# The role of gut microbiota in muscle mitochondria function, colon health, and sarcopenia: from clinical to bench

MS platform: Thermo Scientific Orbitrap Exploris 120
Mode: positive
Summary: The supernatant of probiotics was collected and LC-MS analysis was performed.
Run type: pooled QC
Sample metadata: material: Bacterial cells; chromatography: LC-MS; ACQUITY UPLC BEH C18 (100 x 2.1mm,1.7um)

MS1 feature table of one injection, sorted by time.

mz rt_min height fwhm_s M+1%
827.3 2.87 2.5e6 3 49
827.5 2.87 2.0e6 2 64
391.2 2.87 1.7e6 4 -
345.2 2.87 1.4e6 3 -
841.8 2.87 1.3e6 4 59
842.2 2.87 1.3e6 4 42
856.9 2.87 1.3e6 3 -
842.5 2.87 1.3e6 3 42
871.5 2.87 1.2e6 4 -
857.2 2.87 1.1e6 3 -
856.5 2.87 1.0e6 3 44
886.2 2.87 1.0e6 3 -
871.9 2.87 8.9e5 3 -
840.8 2.87 8.4e5 3 -
89.5 2.87 7.5e5 3 -
546.3 2.87 7.3e5 4 -
811.2 2.87 5.8e5 7 -
197.1 2.87 5.8e5 3 -
855.8 2.87 5.2e5 5 -
825.8 2.87 5.1e5 7 76
828.2 2.87 5.0e5 5 -
840.5 2.87 4.8e5 4 -
518.3 2.88 3.8e6 4 -
415.3 2.88 2.3e6 10 -
604.3 2.88 2.2e6 3 -
417.2 2.88 1.2e6 4 -
428.2 2.88 9.6e5 3 -
776.5 2.88 7.5e5 5 -
886.5 2.88 6.9e5 3 -
540.2 2.88 6.9e5 3 -
789.4 2.88 5.4e5 3 -
885.9 2.88 5.1e5 3 -
900.9 2.88 4.8e5 3 -
289.1 2.89 2.8e6 4 -
427.2 2.89 1.8e6 4 -
271.2 2.89 1.5e6 5 -
288.2 2.89 1.2e6 3 -
441.2 2.89 9.6e5 3 -
421.3 2.89 9.4e5 3 -
165.0 2.89 7.4e5 9 -
305.1 2.91 2.7e6 4 -
171.1 2.91 1.3e6 8 -
233.2 2.91 1.2e6 3 -
598.3 2.91 1.2e6 3 -
670.4 2.91 5.9e5 4 -
442.3 2.92 6.7e6 6 21
411.3 2.92 6.4e6 3 20
116.1 2.92 4.4e6 3 -
315.2 2.92 4.1e6 3 -
464.2 2.92 2.4e6 5 -
349.2 2.92 2.3e6 3 -
287.2 2.92 1.8e6 4 -
714.4 2.92 1.6e6 3 36
433.2 2.92 1.6e6 3 -
1138.5 2.92 1.2e6 3 -
501.3 2.92 8.7e5 3 -
122.3 2.92 8.5e5 3 -
430.3 2.92 8.5e5 3 -
480.2 2.92 8.0e5 7 -
644.8 2.92 4.9e5 3 -
122.4 2.92 4.9e5 3 -
732.4 2.92 4.8e5 3 -
545.3 2.92 4.6e5 4 -
330.2 2.93 6.6e6 4 -
561.8 2.93 3.9e6 3 17
561.3 2.93 3.6e6 3 -
587.3 2.93 3.2e6 3 39
143.1 2.93 2.0e6 6 11
723.4 2.93 1.9e6 3 -
609.3 2.93 1.4e6 3 30
255.1 2.93 1.2e6 4 -
202.1 2.93 1.2e6 7 -
745.4 2.93 1.0e6 3 -
211.1 2.93 1.0e6 5 -
510.3 2.93 8.9e5 3 -
518.8 2.93 7.8e5 4 -
661.9 2.93 6.7e5 3 -
647.3 2.93 5.7e5 8 -
508.3 2.93 5.6e5 4 -
335.2 2.93 4.8e5 4 -
295.2 2.94 3.7e6 4 -
562.3 2.94 2.8e6 3 18
492.3 2.94 1.3e6 3 24
468.3 2.94 1.2e6 5 -
407.2 2.94 1.2e6 3 -
398.2 2.94 1.1e6 3 -
474.3 2.94 7.7e5 3 -
460.3 2.94 7.1e5 6 35
450.2 2.94 6.5e5 3 -
543.3 2.94 6.5e5 4 -
469.3 2.94 6.4e5 5 -
240.1 2.94 5.7e5 3 -
486.3 2.95 6.9e6 5 26
275.1 2.95 6.6e6 3 -
320.2 2.95 5.6e6 5 13
290.2 2.95 5.5e6 5 13
519.3 2.95 4.6e6 3 22
298.1 2.95 2.1e6 4 19
312.2 2.95 2.0e6 5 -
238.2 2.95 1.6e6 3 -
147.1 2.95 1.4e6 3 -
203.1 2.95 1.2e6 3 -
293.2 2.95 1.2e6 3 -
224.1 2.95 9.8e5 3 -
336.2 2.95 8.5e5 3 -
549.3 2.95 8.0e5 3 -
566.3 2.95 7.9e5 7 -
649.3 2.95 6.5e5 2 -
363.1 2.95 6.5e5 5 -
379.2 2.95 6.2e5 5 -
500.3 2.95 5.7e5 5 -
541.3 2.95 5.5e5 7 -
475.3 2.95 4.9e5 9 -
402.2 2.96 4.6e6 3 30
431.2 2.96 1.3e6 3 23
218.1 2.96 1.1e6 3 -
785.4 2.96 7.6e5 3 -
424.2 2.96 6.6e5 4 -
285.1 2.96 6.1e5 3 -
763.4 2.96 5.4e5 3 -
181.1 2.96 4.8e5 8 -
126.0 2.97 2.9e6 3 -
676.4 2.97 2.1e6 3 49
435.2 2.97 2.0e6 3 44
227.1 2.97 2.0e6 4 -
200.1 2.97 1.6e6 5 -
401.3 2.97 1.6e6 9 -
373.3 2.97 1.3e6 5 -
353.2 2.97 1.3e6 5 -
472.3 2.97 1.3e6 5 23
197.1 2.97 1.2e6 3 -
249.1 2.97 8.8e5 3 -
505.3 2.97 6.2e5 4 -
309.2 2.97 4.7e5 5 -
340.2 2.98 6.3e6 3 17
631.3 2.98 5.8e6 4 36
395.2 2.98 5.6e6 6 -
365.2 2.98 4.1e6 6 -
354.2 2.98 3.9e6 3 -
207.1 2.98 2.7e6 4 -
318.2 2.98 1.8e6 3 -
550.3 2.98 1.7e6 3 39
787.4 2.98 1.7e6 4 36
408.2 2.98 9.0e5 3 -
157.1 2.98 7.4e5 3 -
616.3 2.98 7.3e5 3 -
302.2 2.98 7.3e5 5 -
225.1 2.98 7.3e5 6 -
612.3 2.98 5.6e5 4 -
906.5 2.98 5.3e5 5 -
237.1 2.99 5.9e6 4 -
264.1 2.99 2.8e6 3 -
201.1 2.99 2.2e6 3 -
187.1 2.99 1.7e6 6 -
423.2 2.99 1.1e6 3 -
446.2 2.99 9.2e5 9 31
223.1 2.99 8.3e5 6 -
159.1 2.99 8.2e5 3 -
244.1 2.99 6.1e5 7 -
199.1 2.99 5.3e5 7 -
553.3 3.00 6.3e6 9 27
753.4 3.00 6.3e6 3 56
268.1 3.00 5.7e6 5 -
723.4 3.00 4.7e6 3 36
692.3 3.00 3.2e6 4 33
491.3 3.00 3.1e6 4 -
709.4 3.00 2.9e6 3 32
775.4 3.00 2.7e6 3 32
169.1 3.00 2.6e6 4 -
731.4 3.00 2.2e6 3 -
513.3 3.00 2.0e6 4 34
965.6 3.00 1.7e6 10 50
370.2 3.00 1.7e6 4 -
535.3 3.00 1.3e6 5 38
326.2 3.00 1.3e6 5 -
741.4 3.00 1.2e6 5 -
347.2 3.00 1.2e6 5 -
483.3 3.00 1.1e6 2 -
234.1 3.00 1.1e6 3 -
627.4 3.00 1.0e6 5 -
751.4 3.00 9.5e5 3 -
937.5 3.00 8.7e5 3 -
521.3 3.00 8.0e5 3 -
527.3 3.00 8.0e5 7 -
810.5 3.00 7.2e5 5 -
746.4 3.00 6.7e5 5 -
617.3 3.02 6.9e6 4 34
251.1 3.02 4.5e6 3 -
392.2 3.02 4.3e6 3 21
148.1 3.02 3.6e6 3 -
377.2 3.02 3.6e6 5 -
357.2 3.02 3.1e6 5 -
728.3 3.02 2.4e6 3 -
378.2 3.02 1.7e6 3 -
294.2 3.02 1.4e6 6 -
603.3 3.02 1.4e6 3 -
253.1 3.02 1.4e6 3 -
639.3 3.02 1.1e6 3 29
429.2 3.02 9.7e5 5 -
557.3 3.02 9.2e5 4 -
